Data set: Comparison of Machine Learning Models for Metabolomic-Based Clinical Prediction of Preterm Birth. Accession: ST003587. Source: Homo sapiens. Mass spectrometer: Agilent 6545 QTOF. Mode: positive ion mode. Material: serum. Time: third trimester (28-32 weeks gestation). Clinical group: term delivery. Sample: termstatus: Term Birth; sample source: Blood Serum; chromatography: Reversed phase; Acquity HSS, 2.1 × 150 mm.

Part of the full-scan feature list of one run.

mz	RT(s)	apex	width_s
159.065	98	1.0e3	6
252.089	98	1.1e3	9
138.053	99	1.4e3	9
251.136	99	1.0e3	5
269.054	99	8.4e2	13
189.073	99	7.1e3	10
241.068	99	2.6e3	6
203.088	101	1.8e3	7
245.099	101	3.9e3	7
150.052	101	2.0e3	9
66.004	101	1.7e3	15
140.068	102	6.7e3	10
204.123	102	4.6e3	6
88.076	102	1.8e3	5
242.064	102	1.0e3	10
129.065	102	9.3e2	6
164.107	102	9.3e2	9
200.127	102	1.5e3	6
98.025	102	1.2e3	5
185.078	103	2.3e3	5
165.063	103	1.4e3	5
182.985	103	1.3e3	57
152.069	103	3.6e3	9
146.117	103	2.1e3	5
210.073	103	9.7e2	13
146.081	103	9.4e2	5
90.008	103	8.9e2	4
175.059	104	6.7e3	5
213.073	104	3.8e3	5
261.093	104	4.8e3	6
116.012	105	2.2e3	6
162.036	105	2.0e3	6
270.094	105	1.4e3	5
226.143	105	1.2e3	11
179.079	105	1.0e3	7
245.062	105	1.0e3	4
237.034	105	3.1e3	5
166.047	106	9.2e2	5
190.046	106	2.1e3	8
107.541	106	1.0e3	5
133.051	106	2.2e3	5
113.963	107	5.2e3	56
275.047	107	2.9e3	4
155.068	107	2.1e3	6
219.053	107	1.5e3	5
210.989	107	1.1e3	6
109.023	107	1.0e3	7
247.048	107	3.9e3	4
395.058	107	2.9e3	4
184.028	107	2.6e3	5
258.118	107	1.6e3	6
56.964	107	1.5e3	7
181.989	107	1.5e3	6
193.997	107	1.2e3	38
143.001	107	1.1e3	6
253.066	107	9.2e2	5
112.990	107	8.5e2	19
269.030	107	3.9e3	4
166.017	107	3.1e3	5
361.077	107	2.0e3	6
293.053	107	1.8e3	4
69.033	107	1.5e3	5
225.122	107	1.4e3	12
351.095	107	9.3e2	4
131.001	108	3.7e3	7
262.012	108	8.8e2	5
97.991	108	2.2e3	6
69.515	108	1.3e3	4
233.099	108	1.1e3	8
72.937	108	2.2e3	56
419.118	108	9.1e2	5
190.107	109	2.6e3	7
204.142	109	2.3e3	7
293.090	109	7.0e3	5
252.038	109	1.8e3	5
168.122	110	2.7e3	6
299.107	110	2.3e3	5
170.071	110	1.8e3	4
141.049	110	1.7e3	6
89.059	110	1.6e3	7
303.035	110	1.0e3	9
95.527	111	8.7e2	6
284.112	111	2.2e3	15
255.083	113	1.5e3	11
143.067	114	4.3e3	6
210.073	114	1.7e3	8
259.078	114	6.3e3	6
116.016	115	6.8e3	6
275.109	115	5.3e3	8
137.998	115	1.6e3	6
157.046	115	1.4e3	6
293.146	115	1.7e3	6
202.107	115	1.3e3	6
124.544	115	8.7e2	8
223.105	115	5.9e3	5
99.033	115	9.5e2	9
168.063	116	3.0e3	6
303.103	116	1.8e3	13
220.100	116	1.1e3	5
171.020	116	4.5e3	5
149.037	116	1.2e3	5
185.041	116	8.9e2	12
189.123	116	1.2e3	7
343.171	116	8.7e2	6
119.089	117	1.4e3	9
231.083	117	6.9e3	6
184.094	117	2.0e3	11
93.010	117	1.3e3	7
100.075	118	3.9e3	9
90.091	118	3.4e3	9
159.076	118	1.1e3	6
166.040	118	9.6e2	5
167.031	119	5.4e3	8
172.133	119	2.4e3	6
139.033	119	2.3e3	7
181.058	119	2.0e3	7
223.082	119	1.8e3	7
231.017	119	9.7e2	7
305.062	119	9.6e2	6
205.126	119	8.4e2	6
113.523	119	2.4e3	6
245.062	119	2.3e3	7
167.002	119	1.4e3	6
145.033	119	2.2e3	7
180.063	119	1.2e3	7
162.058	120	2.5e3	5
273.093	120	1.7e3	9
154.047	120	4.1e3	7
228.573	120	2.2e3	7
88.932	120	1.1e3	56
182.078	120	2.1e3	7
440.173	121	1.2e3	6
120.080	121	8.7e2	5
253.117	121	4.2e3	6
183.062	121	1.7e3	8
261.059	122	1.0e3	7
239.076	123	3.7e3	8
201.072	123	2.3e3	9
159.529	123	1.1e3	6
88.076	123	9.0e2	8
188.128	124	1.5e3	10
83.085	124	1.3e3	5
262.127	125	2.1e3	11
200.060	125	1.1e3	8
159.065	126	1.8e3	7
221.039	126	8.4e2	10
272.134	127	2.5e3	6
158.027	127	1.2e3	5
122.096	127	1.6e3	10
198.073	128	3.5e3	8
164.107	129	1.0e3	8
187.093	130	2.4e3	7
156.063	130	2.3e3	6
210.112	130	2.1e3	8
162.091	132	2.4e3	7
101.059	132	1.8e3	6
172.074	132	1.0e3	8
227.052	132	1.7e3	7
210.073	132	1.5e3	8
191.079	132	1.3e3	8
232.090	132	9.8e2	8
99.044	133	7.0e3	5
171.062	133	5.7e3	22
139.036	133	5.4e3	5
136.086	133	1.1e3	6
215.052	133	9.6e2	9
124.028	133	3.8e3	7
247.048	133	2.5e3	6
299.047	133	2.6e3	4
277.065	133	2.0e3	5
212.000	133	1.3e3	6
267.132	134	1.3e3	7
98.518	134	2.3e3	7
240.083	134	2.0e3	9
136.028	134	1.4e3	4
157.047	135	6.8e3	6
158.117	135	1.2e3	6
204.123	136	4.3e3	6
166.047	136	8.7e2	15
122.964	136	1.6e3	142
84.959	138	2.8e3	179
180.063	138	1.1e3	10
143.067	139	6.2e3	5
247.128	139	2.0e3	6
158.081	139	9.9e2	7
132.003	140	5.9e3	157
152.069	140	2.2e3	13
104.008	141	1.1e3	98
156.063	141	3.3e3	6
89.507	142	6.4e3	56
68.993	142	4.7e3	112
149.020	142	1.5e3	8
489.228	142	1.7e3	7
81.520	143	8.6e2	32
158.002	143	2.3e3	98
228.084	143	4.4e3	10
242.099	143	1.5e3	11
61.007	144	1.1e3	39
211.094	144	9.2e2	7
111.091	145	4.4e3	5
157.096	146	6.5e3	5
229.104	146	1.1e3	10
279.100	146	9.0e2	8
195.082	147	3.2e3	17
136.075	147	1.1e3	6
192.065	147	1.0e3	7
209.092	148	5.9e3	6
163.034	148	2.6e3	5
203.146	148	1.0e3	7
169.047	149	7.0e3	7
275.109	149	7.1e3	8
208.096	149	1.6e3	5
223.082	149	1.1e3	6
219.083	149	9.0e2	7
188.127	149	1.5e3	13
126.055	149	8.4e2	6
224.125	150	1.3e3	9
256.115	150	1.3e3	11
211.105	150	1.0e3	6
226.105	151	1.0e3	5
188.096	151	8.6e2	7
471.229	151	1.8e3	7
172.097	152	2.6e3	5
215.052	152	2.4e3	10
119.072	152	2.2e3	6
283.164	152	2.0e3	6
257.098	152	8.9e2	12
102.046	152	3.6e3	7
105.070	152	1.9e3	7
210.050	153	4.4e3	7
93.070	153	3.4e3	6
282.118	153	2.6e3	5
77.038	153	6.1e3	7
225.123	153	1.5e3	11
118.065	154	2.3e3	7
250.038	154	2.1e3	7
105.044	154	1.0e3	7
148.075	154	9.7e2	6
167.067	154	2.1e3	12
243.083	154	5.9e3	8
175.107	154	3.5e3	8
328.138	155	4.6e3	18
211.057	155	2.2e3	9
273.093	155	1.5e3	10
179.067	155	8.9e2	7
216.084	155	1.6e3	9
310.127	156	1.7e3	17
87.080	156	2.4e3	6
92.535	156	2.3e3	6
118.046	156	2.0e3	6
189.043	157	6.8e3	5
124.064	157	1.2e3	4
185.078	158	6.7e3	10
123.060	158	1.2e3	5
159.065	160	2.0e3	7
203.052	160	2.8e3	7
173.080	160	3.6e3	10
240.101	160	1.3e3	12
158.117	161	6.0e3	6
90.091	161	4.8e3	8
239.077	161	1.2e3	7
116.071	161	8.7e2	14
204.123	161	5.6e3	6
285.177	162	2.5e3	6
261.058	162	2.3e3	6
114.091	163	3.3e3	8
303.103	164	9.3e2	9
192.063	164	6.7e3	7
180.101	165	1.5e3	6
231.083	166	2.8e3	10
187.094	166	1.4e3	5
186.073	166	1.6e3	6
120.531	166	1.2e3	6
205.044	167	3.3e3	5
319.099	167	3.9e3	5
261.120	167	1.7e3	15
295.127	168	1.2e3	5
177.948	168	8.4e2	30
224.126	169	4.2e3	5
219.112	169	1.1e3	4
334.172	169	2.7e3	5
185.041	169	2.5e3	6
240.122	169	1.5e3	14
246.144	169	1.0e3	4
181.094	170	2.0e3	14
164.068	170	1.4e3	7
154.047	170	2.3e3	5
216.123	170	3.9e3	4
321.141	170	2.4e3	6
144.102	170	1.1e3	7
155.118	170	8.8e2	5
125.986	171	5.1e3	179
299.159	171	1.2e3	5
320.157	171	3.2e3	5
307.161	171	1.1e3	5
147.053	171	5.7e3	7
218.174	171	2.1e3	4
182.078	171	1.7e3	8
233.099	171	1.2e3	41
284.111	171	9.5e2	6
240.083	172	1.0e3	8
245.099	172	6.6e3	6
123.091	172	1.5e3	31
215.088	172	3.6e3	5
224.090	172	1.4e3	8
171.062	173	4.7e3	5
137.045	173	8.5e2	5
201.073	173	3.2e3	5
152.107	173	9.1e2	4
167.067	173	4.4e3	4
197.078	173	4.1e3	5
212.128	174	1.5e3	4
319.139	174	2.2e3	4
130.065	174	1.3e3	9
211.093	174	1.8e3	5
289.124	174	1.1e3	4
311.123	174	9.3e2	4
302.146	175	1.7e3	4
226.105	175	1.3e3	9
170.079	175	1.2e3	7
342.154	175	1.1e3	5
222.079	175	1.4e3	4
259.074	175	2.8e3	5
184.169	176	2.4e3	5
255.083	176	1.7e3	12
172.133	177	8.9e2	4
125.024	177	9.6e2	4
212.148	177	1.8e3	6
233.078	178	6.4e3	4
219.053	178	1.9e3	4
117.540	178	1.6e3	4
296.064	178	1.1e3	4
133.086	178	8.8e2	4
264.613	178	2.6e3	4
188.031	179	3.0e3	5
138.053	179	1.5e3	6
156.102	179	1.3e3	5
379.710	179	1.6e3	3
181.047	179	1.6e3	6
116.071	179	1.5e3	8
273.093	180	2.6e3	6
228.120	180	1.8e3	4
138.091	180	1.1e3	3
147.030	180	2.0e3	53
171.062	181	7.0e3	6
249.159	181	1.9e3	6
101.007	181	1.5e3	4
214.143	181	1.5e3	5
249.063	181	1.3e3	4
223.106	181	1.1e3	4
245.099	181	5.3e3	6
121.520	181	2.0e3	4
207.023	181	1.9e3	4
289.124	182	1.6e3	4
203.088	182	1.3e3	9
195.063	182	1.2e3	9
218.137	182	4.0e3	3
180.063	182	2.1e3	17
291.131	182	1.2e3	8
248.148	183	1.5e3	4
257.148	183	1.5e3	4
238.106	184	2.9e3	4
167.067	184	2.5e3	5
192.062	184	1.9e3	5
170.081	184	1.2e3	10
254.100	184	9.6e2	7
232.154	185	3.8e3	6
212.090	185	1.7e3	5
279.131	185	1.2e3	11
181.071	185	5.5e3	4
140.068	185	3.4e3	10
257.098	185	2.6e3	8
183.072	185	2.0e3	4
185.078	185	7.1e3	4
215.088	185	3.5e3	4
190.047	185	8.6e2	4
229.068	186	5.9e3	5
169.096	186	2.0e3	4
276.143	186	1.1e3	5
184.094	186	9.9e2	6
225.110	186	1.1e3	6
144.101	186	1.4e3	5
302.128	187	9.1e2	4
194.117	187	8.8e2	11
201.109	187	3.1e3	5
165.052	187	8.8e2	6
189.074	188	9.5e2	5
224.089	188	2.1e3	10
194.079	188	5.7e3	4
172.133	188	1.7e3	4
251.054	188	1.0e3	3
87.028	189	1.9e3	4
107.541	189	1.4e3	5
219.053	189	6.2e3	5
319.136	189	1.0e3	6
144.080	189	1.0e3	6
204.158	189	8.7e2	3
182.078	189	4.8e3	9
224.127	189	2.6e3	4
225.120	190	1.6e3	4
